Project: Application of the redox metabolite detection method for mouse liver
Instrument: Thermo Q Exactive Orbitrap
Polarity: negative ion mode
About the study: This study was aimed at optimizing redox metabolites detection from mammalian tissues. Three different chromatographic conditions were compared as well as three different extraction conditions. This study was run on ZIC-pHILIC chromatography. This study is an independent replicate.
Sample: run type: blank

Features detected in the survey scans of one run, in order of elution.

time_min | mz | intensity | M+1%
17.35 | 77.970 | 1.2e4 | -
17.37 | 165.997 | 2.3e4 | -
17.37 | 266.929 | 2.1e4 | -
17.37 | 234.158 | 2.0e4 | -
17.37 | 368.871 | 1.4e4 | -
17.37 | 141.019 | 1.4e4 | -
17.37 | 353.201 | 1.2e4 | -
17.37 | 90.028 | 1.1e4 | -
17.40 | 166.023 | 2.0e4 | -
17.40 | 167.038 | 1.8e4 | -
17.40 | 119.050 | 1.5e4 | -
17.40 | 223.077 | 1.4e4 | -
17.40 | 292.916 | 1.2e4 | -
17.42 | 157.051 | 2.0e4 | -
17.42 | 123.009 | 1.9e4 | -
17.42 | 141.056 | 1.8e4 | -
17.42 | 153.056 | 1.5e4 | -
17.42 | 166.051 | 1.2e4 | -
17.42 | 253.145 | 1.1e4 | -
17.42 | 130.095 | 1.1e4 | -
17.42 | 310.902 | 1.1e4 | -
17.45 | 173.118 | 2.1e4 | -
17.45 | 306.898 | 2.1e4 | -
17.45 | 179.056 | 1.7e4 | -
17.45 | 125.097 | 1.7e4 | -
17.45 | 323.874 | 1.2e4 | -
17.45 | 262.153 | 1.1e4 | -
17.47 | 235.954 | 2.3e4 | -
17.47 | 112.040 | 2.2e4 | -
17.47 | 221.155 | 1.9e4 | -
17.47 | 233.191 | 1.6e4 | -
17.47 | 207.139 | 1.5e4 | -
17.47 | 94.030 | 1.4e4 | -
17.47 | 166.015 | 1.4e4 | -
17.47 | 113.036 | 1.4e4 | -
17.47 | 107.934 | 1.3e4 | -
17.47 | 238.128 | 1.3e4 | -
17.47 | 232.950 | 1.2e4 | -
17.47 | 144.030 | 1.2e4 | -
17.50 | 223.134 | 2.4e4 | -
17.50 | 362.855 | 2.1e4 | -
17.50 | 169.098 | 1.9e4 | -
17.50 | 199.134 | 1.7e4 | -
17.50 | 168.949 | 1.7e4 | -
17.50 | 254.926 | 1.2e4 | -
17.52 | 187.061 | 1.7e4 | -
17.52 | 152.044 | 1.3e4 | -
17.52 | 163.113 | 1.2e4 | -
17.52 | 178.934 | 1.2e4 | -
17.55 | 123.056 | 2.1e4 | -
17.55 | 105.056 | 2.0e4 | -
17.55 | 266.929 | 1.7e4 | -
17.55 | 108.046 | 1.7e4 | -
17.55 | 312.902 | 1.6e4 | -
17.55 | 96.960 | 1.5e4 | -
17.55 | 236.105 | 1.3e4 | -
17.57 | 116.072 | 1.4e4 | -
17.57 | 166.044 | 1.4e4 | -
17.57 | 239.202 | 1.3e4 | -
17.57 | 212.075 | 1.2e4 | -
17.57 | 223.077 | 1.1e4 | -
17.60 | 182.010 | 2.2e4 | -
17.60 | 167.038 | 2.1e4 | -
17.60 | 160.062 | 1.7e4 | -
17.60 | 126.020 | 1.7e4 | -
17.60 | 256.916 | 1.4e4 | -
17.60 | 137.967 | 1.3e4 | -
17.62 | 142.051 | 2.1e4 | -
17.62 | 233.191 | 1.7e4 | -
17.62 | 305.212 | 1.1e4 | -
17.65 | 434.844 | 1.7e4 | -
17.65 | 163.040 | 1.5e4 | -
17.65 | 370.854 | 1.3e4 | -
17.65 | 197.155 | 1.2e4 | -
17.65 | 280.207 | 1.2e4 | -
17.65 | 286.923 | 1.2e4 | -
17.65 | 370.894 | 1.1e4 | -
17.67 | 199.098 | 2.5e4 | -
17.67 | 196.936 | 2.2e4 | -
17.67 | 201.113 | 2.1e4 | -
17.67 | 157.909 | 1.9e4 | -
17.67 | 127.015 | 1.5e4 | -
17.67 | 234.886 | 1.5e4 | -
17.67 | 158.976 | 1.4e4 | -
17.67 | 83.014 | 1.4e4 | -
17.67 | 315.058 | 1.3e4 | -
17.70 | 154.972 | 2.4e4 | -
17.70 | 407.903 | 1.9e4 | -
17.70 | 182.956 | 1.4e4 | -
17.70 | 164.940 | 1.4e4 | -
17.70 | 139.015 | 1.2e4 | -
17.70 | 408.900 | 1.2e4 | -
17.70 | 166.051 | 1.2e4 | -
17.72 | 96.009 | 2.1e4 | -
17.72 | 164.955 | 2.1e4 | -
17.72 | 140.036 | 2.0e4 | -
17.72 | 119.050 | 1.3e4 | -
17.72 | 113.036 | 1.3e4 | -
17.72 | 123.045 | 1.2e4 | -
17.72 | 247.170 | 1.2e4 | -
